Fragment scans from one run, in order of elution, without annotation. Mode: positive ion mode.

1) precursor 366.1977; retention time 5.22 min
strong (>30%): 366.1945 278.2234 277.2194
medium (5-30%): 363.7655 349.0347 347.9842 312.8981 303.9360 295.9564 257.9021 238.1087 225.1194 220.1105 199.1459 193.1605 189.1179 175.1579 174.9499 167.0553 161.1345 137.1066 95.0798

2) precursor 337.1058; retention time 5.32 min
strong (>30%): 337.1031
medium (5-30%): 335.2642 326.1190 322.2305 319.2797 318.8298 312.8614 308.0477 307.8187 307.1485 295.9615 293.9406 271.1968 263.9904 263.0065 247.0247 244.9978 197.1348 190.9477 166.9663 158.9264 141.0682

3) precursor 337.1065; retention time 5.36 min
strong (>30%): 337.1105
medium (5-30%): 326.3940 322.3804 310.8517 307.1631 303.2336 301.2195 300.1919 273.2213 259.1714 227.1982 226.1284 198.0825 188.9201 184.9860 181.0806 177.9975 173.1356 172.9965 149.0120 133.1033 133.0652

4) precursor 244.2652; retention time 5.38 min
strong (>30%): 244.2640
medium (5-30%): 225.2236 221.0923 214.9820 204.0898 200.9457 199.0983 171.1169 160.0926 159.0412 158.9303 158.0231 148.9921 144.9962 109.1026 80.9488
weak (<5%): 211.0480

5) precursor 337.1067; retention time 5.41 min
strong (>30%): 337.1074
medium (5-30%): 335.2527 335.2245 323.2325 319.2249 317.2109 312.9388 311.0025 309.0326 285.1225 283.0106 265.0076 241.8098 219.0206 205.8717 176.8895 159.0632 135.0674 112.9200 97.1009 95.0876 81.0735

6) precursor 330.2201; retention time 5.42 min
strong (>30%): 330.2182
medium (5-30%): 314.2102 294.2465 291.9739 289.9696 284.2317 282.9281 276.2310 264.9025 245.0815 241.9932 226.9418 171.0851 164.1483 151.1071 125.1003 121.0985 95.0448
weak (<5%): 316.1296 256.9966 248.1252 150.0609

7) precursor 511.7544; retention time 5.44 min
strong (>30%): 500.7492 500.2455
medium (5-30%): 511.7487 505.0444 502.2399 501.7493 501.2509 501.1666 500.1272 491.7391 491.2434 481.0836 425.0900 335.0291 279.0352 237.0244 207.0320 149.1320
weak (<5%): 500.1662 311.0581 293.0160 163.1078

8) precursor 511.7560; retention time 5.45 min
strong (>30%): 500.7505 500.2488
medium (5-30%): 501.2479 500.1858 491.7425 483.0622 482.0856 481.0814 425.0991 335.0282 280.0648 279.0389 269.0085 229.1952 207.0349 185.0125 184.0082 169.0123 149.1273
weak (<5%): 502.2503 135.1195 75.0383

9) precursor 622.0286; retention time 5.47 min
strong (>30%): 622.0303
medium (5-30%): 540.0019 477.9850 393.9763 290.9237 274.9312 269.9429 245.9397
weak (<5%): 558.0043 554.9973 501.2415 499.2927 430.3919 413.9721 335.0788 331.9472 289.9436 267.9486 243.9404 226.9801 199.0358 129.9415

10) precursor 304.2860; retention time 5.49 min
strong (>30%): 304.2869
medium (5-30%): 272.0477 259.9725 259.0906 257.2762 256.2654 256.1536 254.9935 242.2854 238.9973 238.9776 237.0171 228.0995 225.8729 220.8616 147.0017 139.1055 129.0685 122.0586 116.9997 113.0615
weak (<5%): 166.9834

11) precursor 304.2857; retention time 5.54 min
strong (>30%): 304.2868
medium (5-30%): 267.0074 256.2668 200.9734 153.0062 122.0842 119.0919 113.0593 97.0705
weak (<5%): 302.2136 287.1987 286.1868 263.9861 256.0024 244.1437 237.0342 224.0442 211.1468 207.1741 195.1238 189.1607 123.1114

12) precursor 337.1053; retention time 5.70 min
strong (>30%): 337.1037 335.2264
medium (5-30%): 335.1903 317.2093 304.1563 291.0077 289.9415 272.0854 251.0558 240.0031 226.9754 205.1669 191.1598 182.9234 179.1091 177.0134 169.1004 154.0991 141.0229 131.0015 117.0685 81.0729

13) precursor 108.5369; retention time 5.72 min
strong (>30%): 98.9719 87.0063 77.9963

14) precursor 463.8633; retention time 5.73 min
strong (>30%): 428.3450 427.8441 419.3380 418.8419 410.8361 410.3332 409.8332
medium (5-30%): 462.2978 445.8499 437.8574 437.3487 436.8496 428.8406 419.8470 411.3293 409.7524 409.2597 394.3125 355.7762 227.1799 183.1154 95.0863

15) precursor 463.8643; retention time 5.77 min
strong (>30%): 462.3098 427.8474 419.3357 418.8384 410.3462 409.8292
medium (5-30%): 446.3521 444.2882 437.8491 437.3465 436.8459 428.8409 428.3379 419.8355 410.8424 394.3066 373.0406 335.7982 313.9653 190.0965 159.1160 157.1012

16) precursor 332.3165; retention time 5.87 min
strong (>30%): 332.3185 270.2819
weak (<5%): 330.7103 314.3042 302.9893 258.0410 248.9688 238.9723 237.0958 227.9311 226.2559 207.0031 205.1660 174.9159 149.1293 135.9683 135.1102 125.0952 113.0590 112.9944 102.0904 79.0508

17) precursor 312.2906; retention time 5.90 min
strong (>30%): 312.2925 154.1236 142.1593
medium (5-30%): 310.2612 310.1827 295.2078 281.1335 280.2684 267.9579 245.2263 229.9736 226.9331 204.9021 187.1479 186.1488 186.1228 179.1811 169.0191 140.0657 123.1139 95.0832 83.0500

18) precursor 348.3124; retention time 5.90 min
strong (>30%): 348.3098
medium (5-30%): 346.2592 346.1709 324.0771 308.9825 300.2927 279.9381 257.2636 256.2707 240.0890 233.9365 217.0955 212.0983 210.9750 198.9868 186.9479 175.1244 170.0919 162.1123 132.1050 129.1378
weak (<5%): 267.0378

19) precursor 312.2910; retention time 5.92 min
strong (>30%): 312.2925 310.1785
medium (5-30%): 310.1459 297.2348 294.2069 280.2660 268.9142 263.2418 258.1599 241.0796 224.9010 213.0684 203.0006 167.0212 149.1333 142.1579 139.1451 137.0613 117.0674 109.1033 85.0264 81.0731

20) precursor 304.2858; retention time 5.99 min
strong (>30%): 304.2867 302.2682
medium (5-30%): 300.9341 284.3010 279.9293 257.2727 256.2674 244.9492 243.2355 242.9662 241.2063 239.0450 221.1316 220.9639 213.9443 194.1601 182.9631 167.1501 140.9880 127.9649 116.0692 115.0369

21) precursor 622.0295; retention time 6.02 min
strong (>30%): 622.0279
medium (5-30%): 558.0206 540.0007 393.9723
weak (<5%): 620.4108 619.4526 619.3959 556.0466 537.5589 536.9272 533.5358 475.9788 455.9928 411.9841 331.9597 304.1693 289.9464 287.9429 245.9344 242.2904 211.1549 208.9689

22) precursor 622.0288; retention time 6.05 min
strong (>30%): 622.0286
medium (5-30%): 619.4034 540.0085 453.1534 368.9758 269.9359 247.9328 245.9347
weak (<5%): 601.9360 491.1475 477.9879 437.1935 415.9700 327.0526 299.0000 298.2688 290.9208 268.2386 254.0505 249.9357 232.9192 184.0332

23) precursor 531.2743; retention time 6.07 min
strong (>30%): 531.2739 119.0855
medium (5-30%): 397.1998 263.1288 135.0815 133.0652 120.0896
weak (<5%): 437.1988 411.1784 307.1196 264.1313 243.1024 171.1162 157.1014 134.0680 129.0539 118.0864 117.0685 113.0593 111.0442 91.0549 81.0339

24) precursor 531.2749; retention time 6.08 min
strong (>30%): 119.0855
medium (5-30%): 531.2729 397.2006 263.1281 133.0644 120.0884
weak (<5%): 411.1792 398.2045 307.1179 264.1312 237.1677 235.1475 199.1132 135.0804 129.0549 118.0862 117.0711 111.0440 91.0529

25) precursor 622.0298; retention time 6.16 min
strong (>30%): 622.0312
medium (5-30%): 540.0185
weak (<5%): 619.3881 560.0217 553.0155 533.1745 517.5333 465.4848 455.9890 446.1208 429.8485 393.9781 311.9491 290.9251 289.9374 268.9453 254.9213 245.9269 212.9135 174.1245 155.0108 133.0281

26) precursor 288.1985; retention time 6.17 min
strong (>30%): 288.2020
medium (5-30%): 266.1627 257.0060 245.0975 242.2070 235.9436 233.0694 227.1866 218.9770 218.1445 206.9742 203.0224 184.9560 184.2077 178.0167 168.1435 167.1494 153.1485 125.0962 125.0761 107.0724 101.0422

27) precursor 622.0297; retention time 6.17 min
strong (>30%): 622.0251
medium (5-30%): 540.0121 475.9975 455.9883 393.9690 331.9635 309.9538 285.9486
weak (<5%): 539.9069 531.4280 477.9889 435.1171 396.9175 391.0117 349.9704 337.0837 316.9439 303.0784 302.1295 292.9207 227.9265 176.9631

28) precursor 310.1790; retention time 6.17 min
strong (>30%): 310.1799
medium (5-30%): 277.0963 255.0469 253.1446 248.1134 241.0003 216.9674 184.9890 183.0175 173.0281 149.0914 122.1003 103.0410 97.0558
weak (<5%): 224.9704

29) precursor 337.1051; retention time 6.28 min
strong (>30%): 337.1054 335.2207
medium (5-30%): 335.0198 334.8652 333.9359 317.2466 316.0006 311.9156 296.9814 295.1459 275.1913 262.9120 254.2669 253.0837 230.9984 221.9128 216.9449 204.9577 196.8600 177.0921 131.0705 80.9516

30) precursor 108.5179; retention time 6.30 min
strong (>30%): 104.0346 96.0079 87.0030
medium (5-30%): 79.0550

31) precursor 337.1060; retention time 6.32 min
strong (>30%): 337.1040 335.2199
medium (5-30%): 335.2982 331.2118 321.9482 302.0555 290.1700 289.1518 282.8937 281.1865 280.0410 277.9765 275.1659 264.0861 233.9312 224.0674 191.1392 171.1128 146.1009 143.1082 133.0882 83.0884

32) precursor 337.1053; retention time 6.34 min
strong (>30%): 337.1058 335.2214
medium (5-30%): 335.1654 310.1445 279.1767 239.1829 231.0510 219.1420 159.9943 145.1000 119.0853 103.0796
weak (<5%): 318.9578 317.2215 312.9142 290.2689 264.2309 263.1548 238.9967 220.9610 165.0945 157.0145

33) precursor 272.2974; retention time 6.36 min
strong (>30%): 272.2967
medium (5-30%): 239.0515 229.0790 226.8289 224.9371 218.1413 211.1559 206.0624 205.0847 203.0089 199.0288 153.1357 146.0977 135.0431 93.0662 85.1006

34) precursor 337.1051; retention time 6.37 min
strong (>30%): 337.1033 335.2209
medium (5-30%): 335.1860 323.2445 304.9398 281.0114 257.0753 237.0076 231.0358 216.0162 212.0218 175.1148 157.1002 149.0105 123.1153 81.0693
weak (<5%): 321.1776 315.0893 267.7748 243.1038 226.9465 191.1848

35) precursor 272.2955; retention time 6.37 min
strong (>30%): 272.2930
medium (5-30%): 253.2101 249.0166 248.9958 248.9567 247.8840 235.2064 229.1527 222.1182 220.9255 217.0679 215.0822 165.0515 155.9392 139.0372 112.1198 112.0242 105.0726 95.0163
weak (<5%): 227.1764 159.0011 156.0871

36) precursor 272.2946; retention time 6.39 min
strong (>30%): 272.2928
medium (5-30%): 248.9925 228.9645 217.1911 216.1432 201.1223 201.0233 185.0505 168.9606 166.0026 161.0667 139.0318 121.0993 120.0291 91.0582 82.9445
weak (<5%): 254.2261 226.1241 149.0113 130.9944 85.1016 81.0667

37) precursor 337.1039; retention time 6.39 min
strong (>30%): 337.1035
medium (5-30%): 335.2242 321.2955 321.2290 317.2087 315.9385 301.0299 289.1633 285.2216 282.9272 265.9723 262.9725 254.9944 215.1852 204.9928 197.0390 181.0965 172.0154 156.9255 149.0093 114.0966 81.0667

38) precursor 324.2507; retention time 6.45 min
strong (>30%): 324.2541
medium (5-30%): 317.6717 302.0370 285.2844 275.2034 263.2051 263.0959 258.8745 255.0907 253.1429 245.0286 214.9091 201.0462 198.9931 196.9448 184.9841 177.9296 165.0101 163.0843 151.0796 95.0156
weak (<5%): 307.2321

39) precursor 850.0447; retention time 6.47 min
strong (>30%): 850.0571 809.0081 807.9970 437.2005
medium (5-30%): 844.1406 813.4078 809.9984 760.8234 759.2128 752.8831 676.9784 675.9852 552.0084 443.2722 438.2019 431.9572 346.1245 310.9334 246.0996 199.0758 159.0929 115.0477

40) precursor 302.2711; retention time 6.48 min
strong (>30%): 302.2690
medium (5-30%): 295.0424 291.1910 279.0299 255.9872 241.2185 227.1397 214.1253 201.0375 180.0803 178.9384 163.0322 156.8859 147.1145 139.0363 137.0819 129.0738 107.0691 106.0852 100.9918 89.0785 88.0743

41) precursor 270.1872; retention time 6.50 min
strong (>30%): 270.1870
medium (5-30%): 259.7927 241.1581 240.1343 217.1985 208.1299 199.1301 198.1625 165.0072 149.0084 139.0194
weak (<5%): 258.0045 251.2001 246.1492 242.1630 239.0585 238.9854 188.9412 182.0952 179.0280 171.1043 109.1017

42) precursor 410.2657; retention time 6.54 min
strong (>30%): 410.2664 238.2529
medium (5-30%): 392.2216 314.1281 256.2636 239.2565 170.9995 121.0986
weak (<5%): 370.8826 366.1656 361.9560 360.8365 354.0943 349.1809 338.0809 337.2276 265.2993 257.2689 184.0703 162.8380 142.0270 130.0865

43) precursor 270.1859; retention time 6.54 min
strong (>30%): 270.1879
medium (5-30%): 240.1387 239.9775 227.1257 226.1280 190.9850 189.9887 169.7874 169.1252 143.0246
weak (<5%): 253.7430 246.0973 241.1555 240.1002 195.0201 193.1608 192.9848 177.1275 149.0101 133.0555 108.0925 99.9881

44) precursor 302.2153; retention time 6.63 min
strong (>30%): 302.2171 283.2845 282.2804
medium (5-30%): 300.2935 285.1886 256.2127 198.2221
weak (<5%): 284.2882 265.2753 264.2693 257.2112 252.2689 213.1652 199.2233 168.1536 111.1148 105.0040 101.0431 93.0690 87.0255 86.0619 83.0844

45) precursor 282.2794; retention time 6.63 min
strong (>30%): 282.2812 252.2759
medium (5-30%): 279.9023 264.2745 259.1252 244.0449 240.9977 239.1668 234.9600 225.2210 223.2047 216.9779 211.1754 210.8524 177.1634 172.9467 165.1648 133.0662 112.0854 101.0306 98.0541 95.0818

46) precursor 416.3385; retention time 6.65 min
strong (>30%): 416.3366 119.0850
medium (5-30%): 135.0780 120.0913 85.0292
weak (<5%): 393.0608 357.2687 341.2505 339.2590 332.2096 330.9729 315.0151 313.2441 310.2254 281.1382 266.1005 193.9924 163.1496 145.0483 134.0635 100.1038 97.0366

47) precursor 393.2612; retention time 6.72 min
strong (>30%): 393.2592 391.2406
medium (5-30%): 382.0267 375.9559 372.9797 357.0780 355.2746 355.2173 336.8883 331.2234 321.9134 320.8259 269.1050 257.1611 257.0221 252.9444 250.0078 249.0149 223.1700 205.0563 146.0579 81.0705

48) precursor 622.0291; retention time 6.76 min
strong (>30%): 622.0306
medium (5-30%): 539.9907 361.2733
weak (<5%): 619.2816 610.1691 558.0241 540.0388 475.9655 457.9770 457.2517 388.1440 362.2856 335.0897 317.0645 315.0932 290.9452 283.0154 269.2296 225.9254 180.9951 172.0374 129.0555

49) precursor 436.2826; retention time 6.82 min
strong (>30%): 436.2845
medium (5-30%): 424.1448 423.2880 418.2740 396.0564 393.2440 386.2087 362.2473 331.2140 315.0830 305.6794 298.1635 291.0339 283.2874 282.2783 266.0300 264.2717 250.9917 230.9360 223.1197 140.0695 91.0565

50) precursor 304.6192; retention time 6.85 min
strong (>30%): 190.9579 172.9537 136.9316 106.0512 91.0535 88.0400
medium (5-30%): 285.2926 267.0966 261.0906 252.0936 251.0982 246.9910 242.0699 241.1268 240.0992 235.0518 228.9765 210.9785 198.9657 133.9749 124.9971 123.1134

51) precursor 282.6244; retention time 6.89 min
strong (>30%): 269.1321 263.1195 230.9974 228.9778 206.0428 190.9631 181.1633 172.9531 156.9496 154.9389 151.0442 136.9311 130.0268 121.1052 118.9209
medium (5-30%): 273.0753 263.2296 259.9011 252.0979 216.9818 168.9883 133.0641

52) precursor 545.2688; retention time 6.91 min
strong (>30%): 545.2707 542.3185 521.1943 505.2322 503.1884 385.2697 367.1919 184.0731 104.1080
medium (5-30%): 543.3253 542.7880 526.2936 512.2465 506.2347 504.1955 487.2305 483.2552 451.4956 329.2499 119.0868 109.0983 81.0700

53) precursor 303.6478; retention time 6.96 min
strong (>30%): 297.1664 295.1469 273.0028 240.1003 226.0998 215.1767 210.9615 198.9666 184.0760 172.9526 162.9435 104.1045
medium (5-30%): 251.0551 248.0567 194.1279 181.0270 145.0990 133.1070 105.1093 92.0593 83.0492 81.0707

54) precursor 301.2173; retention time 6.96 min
strong (>30%): 301.2152 184.0715
medium (5-30%): 283.2102 283.0893 273.2461 259.1713 240.1041 237.1646 217.1237 202.0607 199.1453 195.1148 175.1514 169.0487 147.1186 145.1026 133.1039 131.0826 125.0029 121.1005 119.0871 104.1081

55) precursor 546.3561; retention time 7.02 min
strong (>30%): 546.3621 544.3425 184.0730
medium (5-30%): 534.2573 528.3502 526.5039 501.4448 431.2522 430.4252 395.4882 363.2757 357.0524 353.1964 292.9852 240.0968 219.0341 152.9929 140.0661 125.0012 113.0849 104.1103 86.0973

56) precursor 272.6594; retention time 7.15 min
strong (>30%): 271.0483 263.9711 263.0295 261.1599 261.0399 254.9974 254.9742 246.9902 228.9816 216.9732 211.0449 207.2129 190.9641 184.0785 180.9568 139.0355 137.8933 136.9290 118.9181 112.9880 104.1112 86.0948

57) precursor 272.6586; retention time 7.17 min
strong (>30%): 265.9464 259.1231 254.2160 251.0250 250.0112 239.8487 232.9311 232.0239 228.9578 228.0138 216.0762 213.0410 211.2101 210.1302 206.9765 184.0725 180.9636 157.1323 140.0851 135.9166 83.0586 79.0530

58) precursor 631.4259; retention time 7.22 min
strong (>30%): 631.4275 613.4145 353.1980 335.1887
medium (5-30%): 615.4170 614.4186 596.4011 595.4080 459.2466 371.2106 354.2043 351.2595 339.1863 336.1889 318.1865 317.1789 277.1601
weak (<5%): 394.2510 376.2073 294.6776 131.9169 107.0892

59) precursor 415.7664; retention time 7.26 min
strong (>30%): 407.2710 406.7629 353.2047 335.1934 331.2156 297.0568 277.1572 276.8732 276.8182 268.1592 184.0736 81.0678
medium (5-30%): 371.2179 351.1800 337.1841 335.1536 297.1784 296.0613 279.2378 210.9633 157.9030 135.1222

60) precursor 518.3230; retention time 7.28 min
strong (>30%): 518.3261 459.2506 184.0743
medium (5-30%): 516.3497 479.1969 459.1801 457.2613 453.0427 427.2364 418.7058 400.8985 373.6552 353.2014 351.9212 335.1924 313.2732 265.9924 254.0238 146.9826 140.0671 104.1045 86.0960

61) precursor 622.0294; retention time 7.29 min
strong (>30%): 622.0302
medium (5-30%): 619.3735 339.2964
weak (<5%): 620.3698 619.4410 579.7304 558.0026 540.0174 477.9954 475.9987 473.6791 455.9917 384.1943 375.9613 360.6650 351.9717 349.9584 339.8340 331.9545 311.9428 125.9926 104.1075

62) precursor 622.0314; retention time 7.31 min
strong (>30%): 622.0275
medium (5-30%): 620.3796 619.3593 540.0063 393.9688 331.9581 188.0934
weak (<5%): 573.3979 573.3489 558.0367 372.9731 353.2865 329.9689 311.9409 305.1346 290.9247 283.2729 268.9080 255.0196 254.9293 248.9153 119.0641

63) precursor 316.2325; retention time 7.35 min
strong (>30%): 316.2336
medium (5-30%): 314.3048 299.2601 299.2274 298.1393 289.1821 286.1593 273.1425 260.1601 255.2470 250.0133 246.9901 212.2388 207.0608 201.0939 184.0503 154.0095 149.0619 126.9880 100.0753 93.0655 83.0848

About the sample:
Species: Mus musculus
MS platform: maXis
Preparation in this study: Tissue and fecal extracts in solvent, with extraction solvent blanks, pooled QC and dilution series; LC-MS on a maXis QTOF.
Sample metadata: material: small intestine; treatment: Streptococcus with saline
Data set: CalTech murine model autism study
Keywords: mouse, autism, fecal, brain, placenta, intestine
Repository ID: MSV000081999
